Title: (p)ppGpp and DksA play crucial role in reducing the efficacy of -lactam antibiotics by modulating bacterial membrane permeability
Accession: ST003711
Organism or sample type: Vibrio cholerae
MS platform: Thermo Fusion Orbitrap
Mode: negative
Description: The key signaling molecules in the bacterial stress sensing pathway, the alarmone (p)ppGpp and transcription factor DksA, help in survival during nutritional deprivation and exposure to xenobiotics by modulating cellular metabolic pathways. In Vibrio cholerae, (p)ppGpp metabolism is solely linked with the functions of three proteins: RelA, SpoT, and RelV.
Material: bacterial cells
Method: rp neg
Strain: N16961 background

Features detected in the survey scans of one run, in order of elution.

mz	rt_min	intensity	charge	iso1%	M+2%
237.0356	7.25	2.8e3	-	-	-
112.9990	7.28	1.6e4	-	-	-
330.9209	7.28	4.2e3	-	-	-
307.8562	7.28	4.0e3	-	-	-
232.9350	7.28	3.8e3	-	-	-
372.2141	7.31	1.4e4	-	-	-
167.0349	7.31	9.1e3	-	-	-
243.9471	7.31	5.4e3	-	-	-
515.9061	7.31	3.3e3	-	-	-
378.1674	7.34	1.7e4	-	-	-
187.0612	7.34	7.3e3	-	-	-
126.8808	7.34	6.7e3	-	-	-
388.8741	7.34	5.3e3	-	-	-
644.8509	7.34	4.9e3	-	-	-
592.8366	7.34	4.3e3	-	-	-
381.8682	7.34	4.1e3	-	-	-
289.9344	7.34	3.9e3	-	-	-
363.0286	7.34	2.8e3	-	-	-
264.9346	7.37	8.1e3	-	-	-
553.8746	7.37	4.7e3	-	-	-
536.8844	7.37	4.5e3	-	-	-
507.8759	7.37	4.3e3	-	-	-
159.9862	7.37	3.3e3	-	-	-
191.9305	7.40	4.9e3	-	-	-
115.0147	7.40	4.6e3	-	-	-
500.8532	7.40	3.7e3	-	-	-
184.9503	7.40	3.6e3	-	-	-
328.2245	7.43	1.6e4	-	-	-
91.0115	7.43	1.0e4	-	-	-
268.0829	7.43	6.5e3	-	-	-
589.8422	7.43	4.6e3	-	-	-
178.9937	7.43	4.6e3	-	-	-
154.9924	7.43	3.8e3	-	-	-
236.9267	7.43	3.6e3	-	-	-
186.9823	7.43	3.0e3	-	-	-
76.9878	7.46	5.1e3	-	-	-
367.9185	7.46	4.8e3	-	-	-
485.8871	7.46	4.0e3	-	-	-
428.8717	7.46	3.4e3	-	-	-
171.1026	7.49	6.9e3	-	-	-
119.9074	7.49	4.4e3	-	-	-
275.0161	7.49	4.3e3	-	-	-
666.8417	7.49	3.7e3	-	-	-
525.8668	7.49	3.2e3	-	-	-
91.0141	7.52	1.6e4	-	-	-
146.9874	7.52	5.6e3	-	-	-
457.8796	7.52	5.1e3	-	-	-
520.8377	7.52	5.0e3	-	-	-
78.9588	7.52	4.2e3	-	-	-
460.8558	7.52	3.9e3	-	-	-
165.0556	7.55	1.7e4	-	-	-
343.8938	7.55	8.9e3	-	-	-
200.9978	7.55	5.5e3	-	-	-
438.8742	7.55	5.1e3	-	-	-
159.9818	7.55	4.7e3	-	-	-
340.2243	7.58	1.0e4	-	-	-
191.0137	7.58	1.0e4	-	-	-
570.3148	7.58	7.4e3	-	-	-
260.0046	7.58	6.3e3	-	-	-
204.9246	7.58	6.3e3	-	-	-
118.9924	7.58	5.9e3	-	-	-
195.8552	7.58	4.6e3	-	-	-
193.0354	7.58	3.8e3	-	-	-
150.9467	7.58	3.5e3	-	-	-
311.9345	7.58	3.3e3	-	-	-
358.1986	7.61	2.2e4	-	-	-
267.0100	7.61	7.9e3	-	-	-
126.9791	7.61	5.2e3	-	-	-
233.8612	7.61	4.9e3	-	-	-
148.0613	7.61	3.4e3	-	-	-
208.9366	7.64	1.2e4	-	-	-
199.0976	7.64	6.3e3	-	-	-
147.0298	7.64	4.9e3	-	-	-
528.8431	7.64	3.4e3	-	-	-
179.0349	7.67	8.4e3	-	-	-
172.9579	7.70	7.2e3	-	-	-
622.8783	7.70	4.3e3	-	-	-
355.0037	7.73	4.8e3	-	-	-
264.9916	7.73	4.7e3	-	-	-
151.0399	7.73	4.5e3	-	-	-
142.9924	7.73	4.2e3	-	-	-
200.9196	7.73	4.2e3	-	-	-
219.0306	7.76	1.4e4	-	-	-
228.9941	7.76	1.3e4	-	-	-
285.0006	7.76	1.0e4	-	-	-
233.0018	7.76	9.0e3	-	-	-
236.9993	7.76	6.1e3	-	-	-
592.8370	7.76	5.5e3	-	-	-
439.0862	7.76	4.0e3	-	-	-
358.1986	7.79	2.3e4	-	-	-
195.0639	7.79	1.6e4	-	-	-
188.9980	7.79	1.2e4	-	-	-
181.9765	7.79	4.1e3	-	-	-
252.9941	7.79	3.5e3	-	-	-
199.0024	7.79	3.5e3	-	-	-
497.3348	7.82	3.0e4	-	-	-
138.0195	7.82	2.1e4	-	-	-
157.0869	7.82	1.2e4	-	-	-
199.0434	7.82	1.2e4	-	-	-
231.9436	7.82	1.0e4	-	-	-
